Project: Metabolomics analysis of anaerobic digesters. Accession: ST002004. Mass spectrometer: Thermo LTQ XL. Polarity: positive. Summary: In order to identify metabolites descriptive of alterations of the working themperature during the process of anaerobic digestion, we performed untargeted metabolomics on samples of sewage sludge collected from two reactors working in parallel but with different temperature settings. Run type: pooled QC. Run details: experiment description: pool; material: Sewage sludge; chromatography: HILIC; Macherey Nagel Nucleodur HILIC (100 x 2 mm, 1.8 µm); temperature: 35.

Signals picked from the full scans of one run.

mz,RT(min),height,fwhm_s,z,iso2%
310.241,0.55,1.9e4,7,-,-
512.414,0.55,1.6e4,7,1,-
371.101,0.55,1.3e4,5,-,-
536.436,0.56,4.2e4,6,1,-
391.284,0.56,1.7e4,8,-,-
294.206,0.56,8.5e3,6,-,-
270.279,0.58,9.1e4,4,1,-
254.153,0.58,1.6e4,3,-,-
270.242,0.58,1.2e4,5,-,-
296.225,0.58,1.0e4,7,-,-
316.211,0.58,1.0e4,7,-,-
375.346,0.58,8.4e3,6,-,-
333.300,0.59,1.8e5,6,1,-
372.274,0.59,5.0e4,5,1,-
264.159,0.59,4.3e4,6,-,-
361.331,0.59,3.2e4,5,-,-
267.172,0.59,2.6e4,7,-,-
378.358,0.59,2.1e4,5,-,-
399.250,0.59,1.8e4,4,-,-
277.128,0.59,1.6e4,6,-,-
393.286,0.59,1.5e4,4,-,-
568.427,0.59,1.4e4,6,1,-
242.143,0.59,1.2e4,5,-,-
203.121,0.59,1.0e4,4,-,-
436.399,0.59,9.1e3,5,-,-
275.258,0.59,8.9e3,10,-,-
273.185,0.59,8.7e3,6,-,-
556.441,0.59,8.6e3,9,-,-
391.341,0.61,4.0e4,7,1,-
286.143,0.61,3.8e4,6,1,-
347.315,0.61,2.6e4,6,1,-
422.384,0.61,1.8e4,7,-,-
338.342,0.61,1.6e4,4,-,-
322.186,0.61,1.5e4,6,-,-
394.207,0.61,1.3e4,6,-,-
227.128,0.61,1.2e4,8,-,-
371.256,0.61,9.1e3,9,-,-
245.132,0.61,9.1e3,5,-,-
377.180,0.61,9.0e3,5,-,-
350.326,0.62,1.1e5,6,1,-
336.311,0.62,9.0e4,5,1,-
308.170,0.62,7.1e4,5,1,-
319.284,0.62,6.4e4,7,1,-
364.342,0.62,4.3e4,6,1,-
291.143,0.62,4.0e4,5,-,-
540.534,0.62,2.7e4,4,1,-
151.096,0.62,2.6e4,6,-,-
480.425,0.62,2.4e4,4,-,-
83.060,0.62,1.9e4,14,-,-
554.549,0.62,1.6e4,6,-,-
568.564,0.62,1.6e4,5,-,-
405.357,0.62,1.6e4,6,-,-
526.518,0.62,1.5e4,5,-,-
133.027,0.62,1.1e4,13,-,-
552.534,0.62,9.1e3,4,-,-
275.185,0.62,8.5e3,6,-,-
432.238,0.64,2.8e5,5,1,-
415.211,0.64,2.2e5,5,1,-
473.264,0.64,2.7e4,5,1,-
249.206,0.64,2.3e4,5,-,-
308.279,0.64,2.1e4,4,-,-
228.232,0.64,2.0e4,5,-,-
453.166,0.64,1.7e4,4,-,-
453.397,0.64,9.1e3,9,-,-
297.224,0.64,7.9e3,5,-,-
357.311,0.65,1.0e5,5,1,-
425.136,0.65,6.6e4,5,1,-
394.352,0.65,5.1e4,8,1,-
408.368,0.65,4.5e4,8,1,-
466.409,0.65,3.6e4,8,1,-
377.326,0.65,3.1e4,7,1,-
216.159,0.65,3.1e4,5,-,-
524.451,0.65,2.8e4,6,-,-
281.102,0.65,1.6e4,4,-,-
276.180,0.65,1.6e4,4,-,-
291.216,0.65,1.5e4,4,-,-
105.069,0.65,1.5e4,5,-,-
233.174,0.65,1.3e4,5,-,-
124.086,0.65,1.1e4,16,-,-
538.467,0.65,9.8e3,8,-,-
267.122,0.65,9.0e3,9,-,-
311.240,0.65,8.8e3,6,-,-
286.108,0.65,7.7e3,10,-,-
88.075,0.67,1.9e5,5,-,-
445.233,0.67,4.6e4,8,1,-
570.545,0.67,3.1e4,5,1,-
584.560,0.67,2.7e4,5,1,-
474.248,0.67,1.8e4,7,-,-
366.285,0.67,1.7e4,5,-,-
556.529,0.67,1.5e4,6,-,-
369.170,0.67,1.5e4,5,-,-
235.154,0.67,1.4e4,9,-,-
209.153,0.67,1.3e4,13,-,-
291.252,0.67,1.2e4,10,-,-
582.493,0.67,1.1e4,7,-,-
245.988,0.67,1.0e4,11,-,-
596.509,0.67,9.0e3,6,-,-
258.242,0.68,3.9e5,5,1,-
380.337,0.68,6.8e4,5,1,-
363.310,0.68,3.4e4,6,1,-
228.961,0.68,1.7e4,11,-,-
268.227,0.68,1.4e4,5,-,-
351.249,0.68,1.4e4,5,-,-
335.279,0.68,1.2e4,6,-,-
298.274,0.68,1.2e4,5,-,-
164.999,0.68,9.3e3,8,-,-
305.268,0.68,9.2e3,7,-,-
253.162,0.68,8.6e3,5,-,-
228.196,0.70,1.1e5,5,-,-
214.180,0.70,2.3e4,7,-,-
352.305,0.70,2.2e4,4,-,-
424.326,0.70,1.9e4,5,-,-
221.175,0.70,1.6e4,6,-,-
83.060,0.70,1.5e4,7,-,-
278.117,0.70,8.8e3,4,-,-
409.290,0.70,8.6e3,5,-,-
269.193,0.70,8.5e3,5,-,-
488.336,0.70,8.5e3,5,-,-
243.170,0.72,5.8e4,5,1,-
237.102,0.72,2.2e4,5,-,-
317.247,0.72,1.2e4,10,-,-
333.206,0.72,9.7e3,6,-,-
207.159,0.73,1.3e5,5,1,-
272.258,0.73,1.1e5,5,-,-
438.378,0.73,4.8e4,6,1,-
244.227,0.73,4.6e4,4,-,-
224.185,0.73,3.2e4,5,-,-
452.394,0.73,3.2e4,10,-,-
510.435,0.73,2.8e4,7,1,-
482.368,0.73,1.8e4,5,-,-
287.058,0.73,1.3e4,5,-,-
626.519,0.73,9.7e3,4,-,-
88.075,0.75,2.0e5,5,-,-
424.363,0.75,1.1e5,5,1,-
159.043,0.75,4.3e4,6,-,-
490.352,0.75,3.4e4,5,-,-
249.169,0.75,2.9e4,5,-,-
115.075,0.75,2.0e4,10,-,-
191.127,0.75,1.9e4,4,-,-
111.066,0.75,1.5e4,19,-,-
568.477,0.75,1.4e4,6,-,-
208.154,0.75,1.4e4,5,-,-
714.538,0.75,1.2e4,5,-,-
324.238,0.76,4.6e4,6,-,-
231.159,0.76,4.3e4,8,-,-
396.331,0.76,2.3e4,4,-,-
295.120,0.76,2.2e4,5,-,-
540.409,0.76,2.1e4,6,1,-
268.097,0.76,1.7e4,19,-,-
266.196,0.76,1.5e4,5,-,-
459.350,0.76,1.3e4,5,-,-
283.165,0.76,1.1e4,5,-,-
301.216,0.76,1.0e4,8,-,-
227.164,0.76,9.0e3,11,-,-
410.347,0.76,8.9e3,6,-,-
60.044,0.78,3.3e5,6,-,-
288.253,0.78,2.4e5,4,-,-
502.373,0.78,8.6e4,4,1,-
382.280,0.78,5.4e4,5,1,-
286.237,0.78,4.7e4,5,-,-
440.322,0.78,3.8e4,8,-,-
142.016,0.78,3.2e4,5,-,-
523.302,0.78,1.2e4,5,-,-
186.149,0.78,1.1e4,5,-,-
144.982,0.79,2.5e5,5,-,-
482.404,0.79,8.0e4,4,-,-
146.980,0.79,7.9e4,5,-,-
496.420,0.79,4.5e4,5,-,-
498.363,0.79,3.3e4,9,-,-
598.451,0.79,2.2e4,9,-,-
554.461,0.79,2.1e4,5,-,-
309.227,0.81,3.2e5,4,-,-
193.143,0.81,3.2e5,3,-,-
442.337,0.81,2.1e5,3,-,-
500.378,0.81,2.0e5,3,-,-
384.295,0.81,1.7e5,3,-,-
297.242,0.81,1.6e5,3,-,-
558.420,0.81,1.2e5,3,-,-
295.226,0.81,1.2e5,3,-,-
616.462,0.81,1.0e5,3,-,-
367.269,0.81,9.6e4,4,-,-
512.415,0.81,8.7e4,4,-,-
520.394,0.81,8.7e4,3,-,-
293.211,0.81,8.6e4,3,-,-
468.388,0.81,8.4e4,4,-,-
526.430,0.81,7.1e4,3,-,-
546.399,0.81,6.4e4,4,-,-
570.456,0.81,6.4e4,4,-,-
674.506,0.81,6.1e4,3,-,-
590.425,0.81,5.9e4,4,-,-
584.472,0.81,3.7e4,3,-,-
615.453,0.81,3.6e4,4,-,-
614.446,0.81,2.4e4,8,-,-
324.069,0.82,7.5e4,6,-,-
244.190,0.82,7.2e4,4,-,-
284.222,0.82,6.9e4,4,-,-
311.222,0.82,6.7e4,4,-,-
114.091,0.82,6.0e4,4,-,-
732.548,0.82,5.2e4,4,-,-
295.211,0.82,5.2e4,4,-,-
